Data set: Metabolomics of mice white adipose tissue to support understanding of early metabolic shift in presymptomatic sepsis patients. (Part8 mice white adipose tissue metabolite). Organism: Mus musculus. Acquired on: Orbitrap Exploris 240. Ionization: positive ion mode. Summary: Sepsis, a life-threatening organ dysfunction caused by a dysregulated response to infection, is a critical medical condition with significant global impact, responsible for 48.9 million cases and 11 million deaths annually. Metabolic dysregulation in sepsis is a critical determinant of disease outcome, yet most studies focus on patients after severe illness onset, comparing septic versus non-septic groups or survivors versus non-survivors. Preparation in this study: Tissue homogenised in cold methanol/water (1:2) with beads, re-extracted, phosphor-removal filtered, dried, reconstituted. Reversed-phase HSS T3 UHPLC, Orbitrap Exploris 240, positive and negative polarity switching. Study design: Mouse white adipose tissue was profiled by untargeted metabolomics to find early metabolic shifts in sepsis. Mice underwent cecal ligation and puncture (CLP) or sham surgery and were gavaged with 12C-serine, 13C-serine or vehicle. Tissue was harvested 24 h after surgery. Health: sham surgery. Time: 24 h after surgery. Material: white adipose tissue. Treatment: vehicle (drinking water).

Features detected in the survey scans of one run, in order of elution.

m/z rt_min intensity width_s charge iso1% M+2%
369.428 11.41 6.6e4 31 - - -
804.489 11.41 6.2e4 6 - - -
347.125 11.41 6.2e4 21 - - -
350.327 11.42 1.6e5 18 - - -
244.191 11.42 7.8e4 33 - - -
257.247 11.42 7.2e4 34 - - -
336.326 11.42 6.0e4 6 - - -
136.990 11.43 7.8e4 87 - - -
632.277 11.43 6.8e4 7 - - -
238.099 11.43 6.8e4 8 - - -
397.272 11.43 6.3e4 13 - - -
139.075 11.44 7.9e4 36 - - -
470.812 11.44 7.3e4 15 - - -
181.987 11.44 6.9e4 4 - - -
174.962 11.44 6.8e4 12 - - -
337.932 11.44 6.8e4 13 - - -
215.126 11.44 6.6e4 8 - - -
564.359 11.45 7.9e4 24 - - -
517.778 11.45 7.5e4 34 - - -
514.377 11.45 7.2e4 5 - - -
285.206 11.45 6.7e4 7 - - -
679.342 11.45 5.7e4 6 - - -
244.227 11.45 5.6e4 7 - - -
702.536 11.46 4.2e5 8 - - -
554.409 11.46 1.5e5 22 - - -
658.510 11.48 5.9e5 8 1 34 -
481.891 11.48 7.8e4 11 - - -
183.174 11.48 7.8e4 21 - - -
111.080 11.48 7.8e4 20 - - -
119.086 11.48 7.7e4 16 - - -
193.159 11.48 6.9e4 9 - - -
135.102 11.49 7.0e4 7 - - -
190.988 11.49 6.7e4 11 - - -
230.183 11.49 6.2e4 14 - - -
233.175 11.49 5.8e4 11 - - -
308.279 11.49 5.7e4 5 - - -
313.178 11.49 5.6e4 4 - - -
549.455 11.50 7.4e4 23 - - -
538.539 11.50 7.4e4 80 - - -
556.442 11.50 7.1e4 6 - - -
225.185 11.50 6.5e4 7 - - -
452.395 11.50 5.6e4 5 - - -
565.855 11.51 8.0e4 5 - - -
70.073 11.51 7.4e4 41 - - -
187.096 11.51 7.0e4 20 - - -
343.296 11.51 6.6e4 18 - - -
355.286 11.51 6.4e4 5 - - -
106.086 11.51 5.7e4 3 - - -
88.087 11.51 5.4e4 3 - - -
313.310 11.52 7.5e4 32 - - -
361.222 11.52 6.7e4 11 - - -
760.462 11.52 5.8e4 5 - - -
166.086 11.52 5.6e4 5 - - -
513.415 11.53 1.7e5 20 - - -
209.190 11.53 8.6e4 126 - - -
291.195 11.53 8.4e4 76 - - -
97.101 11.53 8.4e4 17 - - -
187.133 11.53 7.1e4 14 - - -
551.346 11.53 7.0e4 11 - - -
529.332 11.53 6.0e4 22 - - -
89.964 11.53 5.8e4 4 - - -
142.086 11.53 5.5e4 4 - - -
553.407 11.54 5.0e5 27 - - -
548.452 11.54 2.2e5 42 - - -
364.834 11.54 1.2e5 171 - - -
595.372 11.54 9.4e4 36 - - -
326.147 11.54 8.0e4 5 - - -
267.268 11.54 7.1e4 46 - - -
207.159 11.54 6.5e4 10 - - -
628.381 11.54 5.6e4 7 - - -
184.133 11.54 5.5e4 4 - - -
691.350 11.55 1.3e5 11 - - -
694.496 11.55 1.2e5 89 - - -
70.065 11.55 9.4e4 155 - - -
470.351 11.56 9.2e4 13 - - -
148.977 11.56 5.5e4 4 - - -
93.070 11.57 7.3e4 4 - - -
237.185 11.58 9.3e4 39 - - -
255.158 11.58 8.1e4 103 - - -
448.336 11.58 8.0e4 3 - - -
88.022 11.58 8.0e4 24 - - -
579.362 11.58 7.8e4 9 - - -
295.225 11.58 7.6e4 5 - - -
521.773 11.58 7.2e4 5 - - -
336.326 11.58 7.0e4 14 - - -
311.294 11.58 6.8e4 4 - - -
309.241 11.58 5.8e4 5 - - -
513.322 11.60 9.2e4 22 - - -
481.817 11.60 9.0e4 22 - - -
747.567 11.60 6.9e4 5 - - -
135.102 11.61 8.3e4 7 - - -
258.215 11.61 8.2e4 12 - - -
489.315 11.61 6.4e4 11 - - -
87.077 11.62 2.2e5 8 - - -
199.133 11.62 6.9e4 21 - - -
103.075 11.62 6.3e4 8 - - -
225.111 11.62 6.0e4 7 - - -
168.102 11.62 5.8e4 11 - - -
148.097 11.62 5.5e4 4 - - -
230.183 11.63 7.2e4 12 - - -
300.290 11.63 7.0e4 12 - - -
313.237 11.63 5.5e4 5 - - -
483.408 11.64 2.0e5 9 - - -
631.393 11.64 7.3e4 9 - - -
438.379 11.65 6.1e5 9 - - -
371.363 11.65 2.8e5 6 - - -
277.214 11.65 1.1e5 6 - - -
449.360 11.65 1.0e5 41 - - -
185.154 11.65 6.8e4 20 - - -
255.232 11.66 4.7e5 5 1 18 -
394.353 11.66 2.7e5 10 - - -
272.258 11.66 2.1e5 6 - - -
237.221 11.66 1.3e5 7 - - -
339.251 11.66 1.1e5 5 - - -
565.855 11.66 7.2e4 8 - - -
556.442 11.66 7.1e4 9 - - -
340.358 11.67 2.1e5 24 - - -
377.326 11.67 1.3e5 14 - - -
404.311 11.67 8.9e4 3 - - -
177.956 11.67 6.5e4 6 - - -
154.123 11.67 6.3e4 5 - - -
218.211 11.68 6.6e4 7 - - -
331.889 11.68 6.4e4 27 - - -
315.253 11.69 5.3e5 5 1 15 -
243.195 11.69 7.7e4 26 - - -
309.241 11.69 6.6e4 5 - - -
427.378 11.71 2.3e5 37 - - -
129.055 11.71 1.1e5 117 - - -
129.091 11.71 7.9e4 11 - - -
337.235 11.71 7.2e4 4 - - -
402.358 11.72 9.7e4 19 - - -
174.962 11.72 8.5e4 45 - - -
193.970 11.72 8.1e4 42 - - -
528.768 11.72 7.9e4 11 - - -
503.799 11.72 7.6e4 15 - - -
521.829 11.72 7.3e4 28 - - -
150.112 11.72 6.9e4 18 - - -
184.133 11.72 6.5e4 5 - - -
253.142 11.72 6.4e4 21 - - -
746.563 11.73 2.5e5 9 1 41 -
444.405 11.73 8.6e4 34 - - -
215.126 11.73 8.1e4 18 - - -
617.385 11.73 6.0e4 11 - - -
624.236 11.74 8.4e4 81 - - -
245.051 11.74 6.6e4 7 - - -
153.127 11.74 6.6e4 28 - - -
716.438 11.74 6.1e4 5 - - -
702.536 11.75 4.0e5 7 1 41 -
393.298 11.75 2.5e5 13 1 27 -
388.342 11.75 9.3e4 11 - - -
257.247 11.75 7.9e4 6 - - -
144.102 11.75 6.2e4 7 - - -
244.227 11.75 6.2e4 13 - - -
554.176 11.76 6.2e5 5 1 47 34
270.315 11.76 1.3e5 7 - - -
573.358 11.76 1.1e5 48 - - -
135.102 11.76 7.6e4 9 - - -
543.842 11.76 7.2e4 6 - - -
143.107 11.76 6.6e4 20 - - -
628.379 11.76 6.0e4 7 - - -
181.987 11.76 6.0e4 4 - - -
371.101 11.77 3.5e5 6 1 33 -
537.149 11.77 1.4e5 5 - - -
135.117 11.77 7.3e4 44 - - -
267.231 11.77 6.4e4 5 - - -
428.382 11.78 8.0e4 12 - - -
311.164 11.78 7.8e4 6 - - -
114.055 11.78 6.9e4 7 - - -
632.277 11.78 6.2e4 6 - - -
684.203 11.78 6.0e4 4 - - -
365.303 11.78 6.0e4 5 - - -
241.180 11.79 7.1e4 19 - - -
658.510 11.80 5.3e5 7 1 43 -
87.084 11.80 2.2e5 22 - - -
144.983 11.80 8.0e4 64 - - -
282.204 11.80 7.1e4 11 - - -
213.185 11.80 6.9e4 50 - - -
199.133 11.80 6.4e4 7 - - -
774.557 11.80 6.1e4 7 - - -
701.409 11.81 1.1e5 183 - - -
127.075 11.81 7.3e4 20 - - -
197.117 11.81 6.5e4 13 - - -
380.337 11.81 6.5e4 32 - - -
246.178 11.81 6.4e4 8 - - -
207.174 11.81 5.7e4 9 - - -
319.284 11.81 5.7e4 5 - - -
591.496 11.81 5.5e4 5 - - -
369.384 11.83 2.1e5 8 - - -
177.956 11.83 6.2e4 15 - - -
549.507 11.83 5.8e4 7 - - -
614.484 11.84 5.9e5 8 1 41 9
804.490 11.84 9.5e4 9 - - -
88.022 11.84 7.7e4 45 - - -
97.101 11.84 6.6e4 20 - - -
163.075 11.84 6.4e4 23 - - -
271.206 11.85 1.1e5 13 - - -
730.532 11.85 1.0e5 8 - - -
172.170 11.85 8.0e4 39 - - -
326.147 11.85 7.0e4 14 - - -
431.777 11.86 6.9e4 16 - - -
521.773 11.86 6.9e4 16 - - -
243.195 11.86 6.1e4 7 - - -
397.271 11.86 5.8e4 5 - - -
196.126 11.87 8.0e4 10 - - -
521.829 11.87 7.4e4 5 - - -
415.211 11.87 6.5e4 5 - - -
448.350 11.87 6.2e4 5 - - -
150.112 11.88 7.0e4 28 - - -
89.964 11.88 6.1e4 21 - - -
670.233 11.88 5.5e4 9 - - -
554.410 11.89 8.5e4 8 - - -
532.710 11.89 7.4e4 28 - - -
489.314 11.89 7.1e4 8 - - -
359.243 11.90 7.9e4 35 - - -
684.203 11.90 5.8e4 7 - - -
207.159 11.90 5.7e4 9 - - -
187.096 11.90 5.5e4 10 - - -
686.504 11.91 1.7e5 8 1 42 -
113.096 11.91 6.9e4 38 - - -
158.962 11.91 6.0e4 5 - - -
377.229 11.92 2.3e5 6 - - -
287.149 11.92 8.1e4 33 - - -
564.359 11.92 8.0e4 24 - - -
483.408 11.94 2.3e5 7 - - -
270.279 11.94 1.6e5 6 - - -
348.274 11.94 1.0e5 5 - - -
213.160 11.94 7.6e4 42 - - -
211.094 11.94 5.4e4 5 - - -
653.406 11.95 6.4e4 7 - - -
267.231 11.95 6.2e4 4 - - -
320.920 11.95 5.8e4 9 - - -
244.227 11.96 7.4e4 22 - - -
446.802 11.96 7.2e4 5 - - -
637.468 11.96 6.1e4 6 - - -
175.036 11.96 5.4e4 7 - - -
642.479 11.97 2.4e5 9 - - -
535.335 11.97 8.8e4 5 - - -
619.527 11.97 7.4e4 43 - - -
551.346 11.97 7.3e4 16 - - -
183.174 11.97 6.5e4 5 - - -
233.175 11.97 5.8e4 6 - - -
365.303 11.97 5.8e4 5 - - -
206.988 11.98 7.3e4 9 - - -
719.703 11.98 6.2e4 3 - - -
300.290 11.99 4.1e5 6 - - -
200.164 11.99 8.6e4 10 - - -
587.868 11.99 7.3e4 12 - - -
322.272 11.99 7.1e4 4 - - -
395.356 11.99 7.1e4 4 - - -
388.394 12.00 2.7e5 7 1 28 -
139.075 12.00 8.1e4 22 - - -
230.890 12.00 7.8e4 6 - - -
152.969 12.00 7.2e4 14 - - -
246.178 12.00 5.7e4 7 - - -
127.075 12.00 5.6e4 5 - - -
643.482 12.01 8.8e4 6 - - -
397.271 12.01 6.1e4 6 - - -
598.452 12.02 2.5e5 9 1 40 -
533.280 12.02 1.7e5 7 - - -
257.247 12.02 7.8e4 25 - - -
187.133 12.02 7.2e4 18 - - -
67.054 12.02 6.8e4 13 - - -
135.102 12.03 7.1e4 15 - - -
467.301 12.03 6.7e4 15 - - -
658.511 12.03 5.8e4 5 - - -
521.829 12.05 7.6e4 5 - - -
518.813 12.05 7.4e4 33 - - -
422.311 12.05 5.9e4 15 - - -
319.284 12.06 9.2e4 15 - - -
564.359 12.06 7.2e4 20 - - -
144.102 12.06 7.1e4 5 - - -
684.297 12.06 7.0e4 16 - - -
215.126 12.06 7.0e4 11 - - -
181.987 12.06 6.4e4 10 - - -
537.463 12.07 6.6e4 11 - - -
469.329 12.07 6.6e4 4 - - -
402.358 12.07 6.4e4 5 - - -
230.183 12.07 6.4e4 8 - - -
287.269 12.07 6.0e4 8 - - -
87.077 12.08 2.3e5 24 - - -
832.585 12.08 1.2e5 55 - - -
199.133 12.08 5.8e4 3 - - -
158.118 12.08 5.7e4 5 - - -
177.956 12.09 6.2e4 4 - - -
554.429 12.10 3.2e5 9 1 31 21
700.425 12.10 8.6e4 6 - - -
185.154 12.10 6.1e4 8 - - -
746.562 12.11 9.6e4 6 - - -
199.126 12.11 7.9e4 37 - - -
143.070 12.11 7.6e4 109 - - -
595.371 12.11 7.3e4 18 - - -
243.195 12.11 6.8e4 24 - - -
431.777 12.11 5.7e4 11 - - -
190.988 12.12 8.2e4 45 - - -
503.799 12.12 7.3e4 18 - - -
549.507 12.12 6.6e4 8 - - -
617.384 12.12 6.2e4 6 - - -
513.322 12.13 9.2e4 49 - - -
804.488 12.13 8.0e4 19 - - -
143.107 12.13 5.9e4 16 - - -
87.084 12.14 2.3e5 18 - - -
388.342 12.14 1.5e5 6 - - -
491.309 12.14 8.8e4 54 - - -
106.086 12.14 6.9e4 32 - - -
246.178 12.14 6.9e4 8 - - -
361.222 12.15 6.9e4 22 - - -
225.185 12.15 6.6e4 16 - - -
196.126 12.15 6.0e4 4 - - -
702.537 12.17 1.8e5 7 - - -
619.527 12.17 7.5e4 7 - - -
135.969 12.17 6.5e4 18 - - -
489.314 12.17 5.8e4 9 - - -
510.400 12.18 2.5e5 9 1 29 -
543.842 12.18 9.3e4 24 - - -
521.829 12.18 8.2e4 10 - - -
139.112 12.18 8.0e4 80 - - -
469.296 12.18 7.1e4 13 - - -
241.143 12.18 5.4e4 5 - - -
658.510 12.19 2.0e5 7 - - -
477.301 12.19 9.8e4 78 - - -
89.085 12.19 8.9e4 138 - - -
193.970 12.19 8.7e4 24 - - -
730.531 12.19 7.1e4 14 - - -
89.964 12.19 7.0e4 22 - - -
601.374 12.19 6.1e4 5 - - -
114.055 12.19 5.9e4 11 - - -
328.012 12.19 5.7e4 4 - - -
70.073 12.20 6.9e4 22 - - -
129.048 12.20 6.0e4 3 - - -
294.219 12.20 5.9e4 3 - - -
180.102 12.20 5.8e4 5 - - -
98.079 12.21 8.5e4 130 - - -
549.507 12.21 7.3e4 16 - - -
326.147 12.21 6.7e4 15 - - -
185.154 12.21 6.1e4 3 - - -
466.374 12.22 1.9e5 10 - - -
267.230 12.22 8.4e4 18 - - -
472.780 12.22 8.0e4 109 - - -
517.778 12.22 6.9e4 22 - - -
528.767 12.22 6.7e4 27 - - -
218.211 12.22 6.5e4 5 - - -
121.954 12.22 6.0e4 13 - - -
344.316 12.23 1.5e5 6 - - -
469.329 12.23 6.9e4 9 - - -
614.484 12.24 2.2e5 9 1 46 -
206.988 12.24 6.6e4 9 - - -
686.505 12.25 1.6e5 6 - - -
474.415 12.25 9.4e4 37 - - -
215.126 12.25 7.6e4 40 - - -
152.969 12.25 6.4e4 5 - - -
529.332 12.25 5.8e4 10 - - -
225.111 12.25 5.5e4 5 - - -
229.143 12.26 6.5e4 38 - - -
267.268 12.26 6.4e4 18 - - -
144.102 12.26 6.1e4 13 - - -
343.296 12.26 6.0e4 6 - - -
297.279 12.28 2.0e5 7 - - -
127.075 12.28 7.3e4 11 - - -
570.458 12.29 2.9e5 7 1 31 -
337.272 12.29 9.5e4 45 - - -
246.178 12.29 8.6e4 28 - - -
199.126 12.29 8.5e4 10 - - -
481.890 12.29 6.8e4 18 - - -
221.153 12.29 6.6e4 6 - - -
104.071 12.29 6.0e4 12 - - -
153.127 12.30 8.1e4 56 - - -
631.392 12.30 7.2e4 35 - - -
643.482 12.31 7.4e4 3 - - -
551.345 12.31 7.1e4 13 - - -
415.211 12.31 6.6e4 45 - - -
158.962 12.31 5.6e4 5 - - -
384.838 12.32 6.1e4 12 - - -
511.327 12.32 5.6e4 7 - - -
526.431 12.33 2.7e5 7 1 31 -
309.240 12.33 1.0e5 19 - - -
422.347 12.33 9.3e4 14 - - -
287.258 12.33 7.9e4 11 - - -
230.890 12.33 5.5e4 7 - - -
479.371 12.34 3.6e5 32 - - -
642.479 12.34 1.9e5 8 - - -
313.310 12.34 6.8e4 18 - - -
230.183 12.34 6.3e4 13 - - -
96.044 12.34 5.6e4 11 - - -
246.862 12.35 9.8e4 157 - - -
244.191 12.35 9.1e4 48 - - -
434.852 12.35 7.3e4 38 - - -
187.096 12.35 7.1e4 13 - - -
193.159 12.35 6.1e4 10 - - -
267.268 12.36 7.7e4 3 - - -
103.075 12.36 7.7e4 49 - - -
287.269 12.36 7.0e4 17 - - -
187.133 12.36 6.1e4 12 - - -
181.987 12.36 5.7e4 5 - - -
482.405 12.37 2.5e5 9 1 38 -
587.868 12.37 8.4e4 9 - - -
760.463 12.37 7.8e4 14 - - -
495.224 12.37 7.8e4 76 - - -
331.889 12.37 6.8e4 47 - - -
192.008 12.37 6.4e4 5 - - -
216.085 12.37 5.5e4 3 - - -
